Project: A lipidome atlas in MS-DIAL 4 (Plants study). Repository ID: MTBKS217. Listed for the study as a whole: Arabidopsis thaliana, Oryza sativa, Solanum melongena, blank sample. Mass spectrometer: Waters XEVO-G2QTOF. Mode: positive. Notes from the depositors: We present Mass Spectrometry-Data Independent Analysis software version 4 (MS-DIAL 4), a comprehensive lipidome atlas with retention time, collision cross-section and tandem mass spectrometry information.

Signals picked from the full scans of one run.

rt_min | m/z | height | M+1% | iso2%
0.05 | 198.098 | 4.0e2 | - | -
0.05 | 128.109 | 3.9e2 | - | -
0.06 | 185.120 | 3.0e2 | - | -
0.07 | 420.318 | 3.4e2 | - | -
0.07 | 118.090 | 5.6e2 | - | -
0.08 | 155.970 | 5.9e2 | - | -
0.08 | 151.098 | 3.1e2 | - | -
0.08 | 111.097 | 2.8e2 | - | -
0.09 | 158.155 | 3.6e2 | - | -
0.09 | 199.175 | 3.0e2 | - | -
0.10 | 391.283 | 7.1e2 | 25 | -
0.10 | 420.324 | 2.8e2 | - | -
0.10 | 144.984 | 5.0e2 | - | -
0.11 | 228.200 | 3.6e2 | - | -
0.11 | 216.033 | 3.1e2 | - | -
0.11 | 146.982 | 3.0e2 | - | -
0.12 | 188.956 | 1.2e3 | - | -
0.12 | 215.023 | 4.3e2 | - | -
0.13 | 198.157 | 4.7e2 | - | -
0.13 | 139.121 | 3.0e2 | - | -
0.13 | 172.958 | 2.8e2 | - | -
0.14 | 125.110 | 3.0e2 | - | -
0.15 | 141.960 | 3.0e2 | - | -
0.15 | 114.092 | 4.3e2 | - | -
0.15 | 172.955 | 3.2e2 | - | -
0.16 | 155.977 | 8.7e2 | - | -
0.17 | 188.956 | 9.5e2 | - | -
0.18 | 171.154 | 6.9e2 | - | -
0.18 | 391.286 | 6.4e2 | - | -
0.19 | 196.998 | 1.5e3 | - | -
0.19 | 146.981 | 4.6e2 | - | -
0.19 | 216.028 | 3.7e2 | - | -
0.19 | 215.030 | 4.8e2 | - | -
0.19 | 172.959 | 2.8e2 | - | -
0.20 | 215.017 | 6.4e2 | - | -
0.20 | 197.001 | 1.6e3 | - | -
0.21 | 139.048 | 5.9e2 | - | -
0.21 | 234.056 | 3.0e2 | - | -
0.22 | 147.932 | 1.2e3 | - | -
0.22 | 111.095 | 4.8e2 | - | -
0.22 | 144.985 | 4.9e2 | - | -
0.24 | 203.115 | 2.2e3 | - | -
0.24 | 189.100 | 8.9e2 | - | -
0.24 | 170.068 | 2.2e3 | - | -
0.24 | 165.054 | 1.4e3 | - | -
0.24 | 736.305 | 1.2e3 | - | -
0.24 | 441.785 | 6.5e2 | - | -
0.27 | 195.123 | 2.6e3 | - | -
0.27 | 595.165 | 2.2e3 | 35 | -
0.27 | 132.103 | 2.0e3 | - | -
0.27 | 151.098 | 1.9e3 | - | -
0.27 | 101.043 | 1.6e3 | - | -
0.27 | 135.102 | 1.2e3 | - | -
0.27 | 258.113 | 8.4e2 | - | -
0.27 | 300.197 | 7.3e2 | - | -
0.27 | 116.072 | 7.2e2 | - | -
0.27 | 121.065 | 6.5e2 | - | -
0.27 | 207.102 | 5.5e2 | - | -
0.30 | 209.154 | 2.2e3 | - | -
0.30 | 239.130 | 1.6e3 | - | -
0.30 | 209.117 | 1.2e3 | - | -
0.30 | 166.089 | 1.0e3 | - | -
0.30 | 130.049 | 6.2e2 | - | -
0.30 | 129.103 | 5.8e2 | - | -
0.30 | 663.268 | 5.5e2 | - | -
0.30 | 249.148 | 3.7e2 | - | -
0.34 | 677.320 | 2.6e3 | - | -
0.34 | 633.291 | 1.6e3 | - | -
0.34 | 631.290 | 1.3e3 | - | -
0.34 | 227.129 | 1.1e3 | - | -
0.34 | 336.107 | 1.0e3 | - | -
0.34 | 664.307 | 9.7e2 | - | -
0.34 | 163.136 | 9.0e2 | - | -
0.34 | 167.108 | 6.9e2 | - | -
0.34 | 391.282 | 6.5e2 | - | -
0.34 | 208.138 | 6.2e2 | - | -
0.34 | 182.080 | 4.4e2 | - | -
0.34 | 189.130 | 4.2e2 | - | -
0.34 | 183.139 | 4.2e2 | - | -
0.34 | 182.989 | 3.5e2 | - | -
0.37 | 267.158 | 7.7e2 | - | -
0.37 | 258.120 | 6.5e2 | - | -
0.37 | 617.251 | 5.9e2 | - | -
0.37 | 182.982 | 5.9e2 | - | -
0.37 | 233.154 | 5.3e2 | - | -
0.37 | 279.161 | 5.3e2 | - | -
0.40 | 226.179 | 1.5e3 | - | -
0.40 | 239.163 | 6.0e2 | - | -
0.40 | 180.104 | 4.0e2 | - | -
0.41 | 222.079 | 2.2e3 | - | -
0.41 | 251.164 | 7.3e2 | - | -
0.41 | 204.103 | 4.8e2 | - | -
0.41 | 156.084 | 4.8e2 | - | -
0.43 | 291.191 | 9.5e2 | - | -
0.43 | 155.976 | 7.5e2 | - | -
0.43 | 221.155 | 6.0e2 | - | -
0.43 | 253.183 | 4.6e2 | - | -
0.43 | 197.114 | 2.9e2 | - | -
0.43 | 197.155 | 2.8e2 | - | -
0.44 | 228.197 | 2.1e3 | - | -
0.44 | 170.101 | 1.4e3 | - | -
0.44 | 201.049 | 9.7e2 | - | -
0.44 | 226.193 | 3.0e2 | - | -
0.45 | 149.024 | 2.1e3 | 8 | -
0.45 | 223.096 | 1.9e3 | 17 | -
0.45 | 171.102 | 4.0e2 | - | -
0.45 | 235.171 | 3.1e2 | - | -
0.45 | 227.169 | 2.7e2 | - | -
0.46 | 191.165 | 1.0e3 | - | -
0.46 | 334.176 | 8.3e2 | - | -
0.46 | 271.229 | 3.9e2 | - | -
0.46 | 114.092 | 3.0e2 | - | -
0.46 | 283.183 | 2.9e2 | - | -
0.47 | 113.061 | 4.0e2 | - | -
0.47 | 192.171 | 3.7e2 | - | -
0.47 | 193.158 | 3.4e2 | - | -
0.48 | 197.001 | 1.7e3 | - | -
0.48 | 178.058 | 5.7e2 | - | -
0.48 | 238.115 | 3.7e2 | - | -
0.48 | 155.980 | 3.5e2 | - | -
0.48 | 154.124 | 3.0e2 | - | -
0.48 | 281.191 | 2.9e2 | - | -
0.49 | 255.158 | 1.6e3 | - | -
0.49 | 195.137 | 5.5e2 | - | -
0.49 | 144.983 | 4.0e2 | - | -
0.49 | 234.026 | 3.2e2 | - | -
0.50 | 147.930 | 1.5e3 | - | -
0.53 | 219.146 | 4.3e2 | - | -
0.53 | 191.072 | 3.6e2 | - | -
0.53 | 319.178 | 3.1e2 | - | -
0.55 | 257.190 | 8.2e2 | - | -
0.55 | 113.070 | 6.8e2 | - | -
0.55 | 265.183 | 5.5e2 | - | -
0.55 | 267.191 | 4.1e2 | - | -
0.56 | 248.115 | 6.8e2 | - | -
0.56 | 275.203 | 6.6e2 | - | -
0.56 | 269.208 | 6.4e2 | - | -
0.56 | 272.185 | 5.9e2 | - | -
0.56 | 111.090 | 4.3e2 | - | -
0.56 | 129.099 | 5.6e2 | - | -
0.57 | 198.186 | 5.5e2 | - | -
0.57 | 215.024 | 4.5e2 | - | -
0.57 | 329.004 | 4.3e2 | - | -
0.57 | 235.168 | 3.4e2 | - | -
0.57 | 251.196 | 3.4e2 | - | -
0.58 | 187.126 | 3.2e2 | - | -
0.59 | 317.206 | 3.0e2 | - | -
0.59 | 118.086 | 4.1e2 | - | -
0.60 | 269.201 | 1.7e3 | - | -
0.60 | 182.985 | 1.2e3 | - | -
0.60 | 204.139 | 7.4e2 | - | -
0.60 | 327.010 | 3.7e2 | - | -
0.60 | 249.205 | 5.0e2 | - | -
0.60 | 237.188 | 4.6e2 | - | -
0.61 | 248.109 | 9.0e2 | - | -
0.61 | 155.109 | 5.2e2 | - | -
0.61 | 144.983 | 4.8e2 | - | -
0.61 | 242.285 | 9.7e2 | - | -
0.61 | 227.129 | 4.3e2 | - | -
0.61 | 135.079 | 4.3e2 | - | -
0.62 | 139.046 | 3.7e2 | - | -
0.62 | 297.137 | 6.4e2 | - | -
0.63 | 268.192 | 1.0e3 | - | -
0.63 | 227.125 | 3.3e2 | - | -
0.63 | 234.093 | 4.8e2 | - | -
0.63 | 295.114 | 4.1e2 | - | -
0.63 | 237.182 | 3.7e2 | - | -
0.63 | 129.104 | 3.7e2 | - | -
0.63 | 279.161 | 3.0e2 | - | -
0.64 | 226.196 | 1.0e3 | - | -
0.65 | 279.152 | 3.3e2 | - | -
0.66 | 119.087 | 6.7e2 | - | -
0.66 | 155.976 | 5.6e2 | - | -
0.66 | 118.090 | 4.4e2 | - | -
0.66 | 187.134 | 3.5e2 | - | -
0.68 | 213.150 | 1.8e3 | - | -
0.68 | 474.273 | 8.3e2 | - | -
0.68 | 188.955 | 7.7e2 | - | -
0.68 | 225.095 | 5.4e2 | - | -
0.68 | 129.101 | 4.4e2 | - | -
0.69 | 181.122 | 5.5e2 | - | -
0.70 | 433.245 | 1.7e3 | - | -
0.70 | 297.136 | 4.7e2 | - | -
0.70 | 415.143 | 2.8e2 | - | -
0.71 | 473.262 | 1.8e3 | - | -
0.71 | 417.215 | 8.2e2 | - | -
0.71 | 368.238 | 4.1e2 | - | -
0.71 | 271.146 | 3.4e2 | - | -
0.72 | 144.980 | 6.9e2 | - | -
0.72 | 214.154 | 4.5e2 | - | -
0.73 | 199.168 | 4.1e2 | - | -
0.73 | 283.184 | 3.2e2 | - | -
0.74 | 147.932 | 1.2e3 | - | -
0.74 | 216.028 | 3.1e2 | - | -
0.74 | 391.277 | 6.9e2 | - | -
0.75 | 171.131 | 4.1e2 | - | -
0.75 | 215.022 | 3.9e2 | - | -
0.77 | 474.263 | 4.8e2 | - | -
0.77 | 234.056 | 4.2e2 | - | -
0.78 | 267.185 | 2.5e3 | - | -
